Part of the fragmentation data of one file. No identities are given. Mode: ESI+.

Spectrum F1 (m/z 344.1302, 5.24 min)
{"mzs": [344.130, 155.070, 251.080, 273.065, 322.117], "intensities": [100, 14, 7, 3, 3]}

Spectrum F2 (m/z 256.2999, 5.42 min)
{"mzs": [256.300, 60.081], "intensities": [100, 4]}

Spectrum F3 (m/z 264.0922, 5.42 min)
{"mzs": [261.590, 147.081, 252.584, 262.091], "intensities": [100, 56, 21, 13]}

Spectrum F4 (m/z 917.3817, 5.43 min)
{"mzs": [470.186, 381.138, 425.128, 268.131], "intensities": [100, 30, 5, 3]}

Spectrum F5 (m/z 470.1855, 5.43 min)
{"mzs": [470.185, 381.138, 425.127, 268.131], "intensities": [100, 23, 14, 4]}

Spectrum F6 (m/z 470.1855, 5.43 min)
{"mzs": [470.186, 381.138, 425.128, 268.131], "intensities": [100, 28, 16, 3]}

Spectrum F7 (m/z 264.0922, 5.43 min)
{"mzs": [256.300, 257.303, 264.092], "intensities": [100, 19, 9]}

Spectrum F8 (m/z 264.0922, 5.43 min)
{"mzs": [261.590, 147.081, 252.584, 262.091], "intensities": [100, 56, 22, 14]}

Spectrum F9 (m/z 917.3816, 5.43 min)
{"mzs": [470.185, 381.138, 425.127, 268.131, 917.380], "intensities": [100, 30, 5, 3, 2]}

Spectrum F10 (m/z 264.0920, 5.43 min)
{"mzs": [261.590, 147.081, 252.584, 262.091], "intensities": [100, 55, 18, 14]}

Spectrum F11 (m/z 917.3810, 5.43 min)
{"mzs": [470.185, 448.203, 256.300, 471.188, 449.207, 917.381, 257.303, 472.191, 264.092, 450.210], "intensities": [100, 62, 54, 29, 18, 11, 9, 5, 5, 3]}

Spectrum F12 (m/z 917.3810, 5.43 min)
{"mzs": [470.185, 381.138, 425.127, 268.131], "intensities": [100, 29, 5, 3]}

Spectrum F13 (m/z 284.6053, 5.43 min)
{"mzs": [147.080, 262.091, 273.097, 277.030, 264.092, 253.086, 259.020, 119.086], "intensities": [100, 40, 37, 36, 17, 8, 8, 7]}

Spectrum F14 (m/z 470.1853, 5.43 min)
{"mzs": [470.185, 381.138, 425.127, 268.131], "intensities": [100, 21, 13, 4]}

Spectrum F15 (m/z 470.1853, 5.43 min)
{"mzs": [470.185, 381.138, 425.127, 268.130], "intensities": [100, 31, 17, 3]}

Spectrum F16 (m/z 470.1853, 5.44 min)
{"mzs": [470.185, 256.300, 448.203, 449.207, 257.303, 264.092, 450.210], "intensities": [100, 89, 68, 21, 16, 4, 3]}

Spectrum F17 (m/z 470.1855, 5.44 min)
{"mzs": [470.185, 381.138, 425.127, 268.131], "intensities": [100, 23, 14, 4]}

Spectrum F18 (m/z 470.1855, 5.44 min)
{"mzs": [470.186, 381.138, 425.128, 268.131], "intensities": [100, 29, 17, 3]}

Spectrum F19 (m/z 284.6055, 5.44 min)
{"mzs": [147.081, 262.091, 273.097, 277.030, 264.092, 259.020, 119.086, 253.086], "intensities": [100, 40, 36, 36, 19, 10, 8, 8]}

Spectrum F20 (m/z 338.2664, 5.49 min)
{"mzs": [338.266, 298.274], "intensities": [100, 38]}

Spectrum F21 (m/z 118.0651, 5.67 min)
{"mzs": [118.065, 53.039], "intensities": [100, 40]}

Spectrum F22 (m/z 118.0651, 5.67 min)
{"mzs": [118.065, 53.039], "intensities": [100, 39]}

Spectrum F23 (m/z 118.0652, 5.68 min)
{"mzs": [118.065, 53.039, 59.073], "intensities": [100, 39, 25]}

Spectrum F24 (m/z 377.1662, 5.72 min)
{"mzs": [377.166, 257.073], "intensities": [100, 71]}

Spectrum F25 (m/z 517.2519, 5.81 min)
{"mzs": [517.252], "intensities": [100]}

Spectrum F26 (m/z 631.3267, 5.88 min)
{"mzs": [631.327], "intensities": [100]}

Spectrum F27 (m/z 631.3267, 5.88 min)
{"mzs": [631.327, 450.144, 495.202, 248.089, 405.086], "intensities": [100, 30, 19, 17, 4]}

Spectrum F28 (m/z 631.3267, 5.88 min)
{"mzs": [631.326, 450.144, 495.201, 248.089, 405.086], "intensities": [100, 22, 15, 15, 4]}

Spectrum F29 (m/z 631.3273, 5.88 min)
{"mzs": [631.327, 450.144, 495.202, 248.090, 405.086], "intensities": [100, 30, 18, 17, 4]}

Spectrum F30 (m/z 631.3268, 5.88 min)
{"mzs": [631.327, 450.144, 495.202, 248.089, 405.086], "intensities": [100, 37, 20, 19, 5]}
